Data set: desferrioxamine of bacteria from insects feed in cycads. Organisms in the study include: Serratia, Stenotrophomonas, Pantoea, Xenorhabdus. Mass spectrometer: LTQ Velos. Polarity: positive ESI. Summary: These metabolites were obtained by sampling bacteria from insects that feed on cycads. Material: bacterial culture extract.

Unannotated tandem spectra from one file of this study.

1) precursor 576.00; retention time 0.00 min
mz,intensity
217.004,17
226.009,8
227.017,6
245.032,5
249.008,5
266.038,10
314.107,100
331.083,26
332.089,30
428.085,9
429.087,23
468.083,7
471.060,20
500.057,6
524.083,15
558.127,24
559.053,4
567.271,6

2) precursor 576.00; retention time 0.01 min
mz,intensity
217.007,16
226.009,7
227.015,5
245.032,4
249.008,5
266.041,10
314.105,100
331.082,24
332.085,26
428.084,8
429.083,21
468.094,7
471.075,18
500.051,6
524.091,15
558.135,22
567.259,7

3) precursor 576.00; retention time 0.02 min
mz,intensity
217.009,16
226.007,7
227.014,5
245.031,4
249.004,5
266.033,10
314.105,100
331.081,23
332.091,26
428.084,8
429.085,21
468.096,7
471.078,18
500.056,6
524.094,15
558.139,22
567.254,7

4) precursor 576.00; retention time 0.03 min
mz,intensity
217.010,16
226.003,7
227.012,5
245.032,4
248.998,5
266.038,10
314.103,100
331.079,23
332.090,26
428.084,8
429.085,21
468.094,7
471.081,18
500.055,6
524.091,15
558.135,22
567.252,7

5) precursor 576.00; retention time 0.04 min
mz,intensity
217.009,16
226.004,7
227.012,5
245.034,4
248.998,5
266.037,10
314.104,100
331.078,23
332.088,26
428.082,8
429.084,21
468.094,7
471.078,18
500.055,6
524.090,15
558.136,22
567.244,7

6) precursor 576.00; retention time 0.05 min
mz,intensity
217.009,16
226.005,7
227.012,5
245.035,4
248.999,5
266.038,10
314.103,100
331.080,23
332.090,26
428.082,8
429.085,21
468.095,7
471.079,18
500.056,6
524.092,15
558.136,22
567.240,7

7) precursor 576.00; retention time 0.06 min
mz,intensity
217.010,16
226.007,7
227.011,5
245.036,4
248.999,5
266.038,10
314.104,100
331.080,23
332.090,26
428.081,8
429.085,20
468.095,7
471.077,18
500.050,6
524.093,15
558.140,22
567.238,7

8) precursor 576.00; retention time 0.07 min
mz,intensity
217.010,16
226.009,7
227.012,5
245.036,4
248.999,5
266.038,10
314.104,100
331.082,23
332.091,26
428.083,8
429.085,21
468.095,7
471.078,19
500.048,6
524.093,15
558.139,22
567.237,7

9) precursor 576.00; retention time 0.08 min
mz,intensity
217.007,16
226.003,7
227.007,5
245.034,4
248.999,5
266.036,9
314.101,100
331.079,23
332.091,26
428.079,8
429.091,21
468.092,7
471.075,19
500.025,6
524.089,15
558.138,21
567.235,7

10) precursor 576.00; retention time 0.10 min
mz,intensity
217.007,16
226.003,7
227.007,5
245.034,4
248.999,5
266.036,9
314.101,100
331.079,23
332.091,26
428.079,8
429.091,21
468.092,7
471.075,19
500.025,6
524.089,15
558.138,21
567.235,7

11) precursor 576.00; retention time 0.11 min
mz,intensity
217.007,16
226.003,7
227.007,5
245.034,4
248.999,5
266.036,9
314.101,100
331.079,23
332.091,26
428.079,8
429.091,21
468.092,7
471.075,19
500.025,6
524.089,15
558.138,21
567.235,7

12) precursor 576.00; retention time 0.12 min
mz,intensity
217.007,16
226.003,7
227.007,5
245.034,4
248.999,5
266.035,9
314.101,100
331.079,23
332.090,26
428.079,8
429.091,21
468.092,7
471.075,19
500.025,6
524.089,15
558.138,21
567.235,7

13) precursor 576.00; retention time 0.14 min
mz,intensity
217.007,16
226.003,7
227.007,5
245.033,4
248.999,5
266.035,10
314.100,100
331.078,23
332.090,26
428.079,8
429.084,21
468.091,7
471.075,18
500.024,6
524.088,15
558.138,21
567.234,7

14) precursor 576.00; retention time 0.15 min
mz,intensity
217.006,16
226.002,7
227.006,5
245.032,4
248.998,5
266.034,10
314.099,100
331.078,23
332.089,26
428.078,8
429.090,21
468.091,7
471.074,18
500.023,6
524.088,15
558.133,21
567.234,7

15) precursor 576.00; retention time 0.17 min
mz,intensity
217.006,16
226.003,7
227.007,5
245.033,4
248.998,5
266.036,10
314.100,100
331.079,23
332.089,26
428.079,8
429.090,21
468.091,7
471.074,18
500.024,6
524.088,15
558.133,21
567.233,7

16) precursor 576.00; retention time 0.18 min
mz,intensity
217.004,16
226.003,7
227.007,5
245.033,4
248.998,5
266.035,10
314.100,100
331.079,23
332.088,26
428.080,8
429.090,21
468.091,7
471.074,18
500.024,6
524.088,15
558.139,21
567.234,7

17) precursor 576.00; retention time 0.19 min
mz,intensity
217.004,16
226.006,7
227.006,5
245.032,4
248.997,5
266.035,10
314.100,100
331.079,23
332.087,27
428.080,8
429.089,21
468.092,7
471.073,19
500.047,6
524.087,15
558.137,22
559.044,4
567.232,7

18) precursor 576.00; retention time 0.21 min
mz,intensity
217.004,16
226.006,7
227.006,5
245.032,4
248.997,5
266.034,10
314.100,100
331.079,23
332.087,27
428.080,8
429.089,21
468.092,7
471.073,19
500.047,6
524.087,15
558.137,22
559.044,4
567.232,7

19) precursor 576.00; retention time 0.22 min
mz,intensity
217.004,16
226.006,7
227.007,5
245.030,4
248.997,5
266.034,10
314.099,100
331.079,23
332.087,27
428.079,8
429.089,21
468.092,7
471.073,19
500.023,6
524.087,15
558.137,22
559.044,4
567.231,7

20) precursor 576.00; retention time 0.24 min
mz,intensity
217.004,16
226.006,7
227.007,5
245.030,4
248.997,5
266.034,10
314.099,100
331.079,23
332.087,27
428.079,8
429.089,21
468.092,7
471.073,19
500.023,6
524.087,15
558.137,22
559.044,4
567.231,7

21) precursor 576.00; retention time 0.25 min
mz,intensity
217.004,16
226.006,7
227.007,5
245.030,4
248.997,5
266.034,10
314.099,100
331.079,23
332.087,27
428.079,8
429.089,21
468.092,7
471.073,19
500.023,6
524.087,15
558.137,22
559.044,4
567.231,7

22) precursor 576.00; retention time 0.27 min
mz,intensity
217.004,16
226.006,7
227.006,5
245.030,4
248.997,5
266.034,10
314.099,100
331.079,23
332.087,27
428.079,8
429.089,21
468.092,7
471.073,19
500.023,6
524.086,15
558.137,22
559.045,4
567.232,7

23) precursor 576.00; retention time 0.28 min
mz,intensity
217.003,16
226.006,7
227.006,5
245.030,4
248.997,5
266.034,10
314.098,100
331.079,23
332.086,26
428.079,8
429.083,21
468.091,7
471.072,19
500.021,6
524.086,15
558.137,21
559.069,4
567.233,7

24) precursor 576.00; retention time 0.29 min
mz,intensity
217.003,16
226.006,7
227.006,5
245.030,4
248.997,5
266.034,10
314.098,100
331.079,23
332.086,26
428.079,8
429.083,21
468.091,7
471.072,19
500.021,6
524.086,15
558.137,21
559.069,4
567.233,7

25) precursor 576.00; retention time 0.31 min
mz,intensity
217.003,16
226.006,7
227.006,5
245.030,4
248.997,5
266.034,10
314.098,100
331.079,23
332.086,26
428.079,8
429.083,21
468.091,7
471.072,19
500.021,6
524.086,15
558.137,21
559.069,4
567.233,7

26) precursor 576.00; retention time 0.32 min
mz,intensity
217.003,16
226.006,7
227.006,5
245.030,4
248.997,5
266.034,10
314.098,100
331.079,23
332.086,26
428.079,8
429.083,21
468.091,7
471.072,19
500.021,6
524.086,15
558.137,21
559.069,4
567.233,7
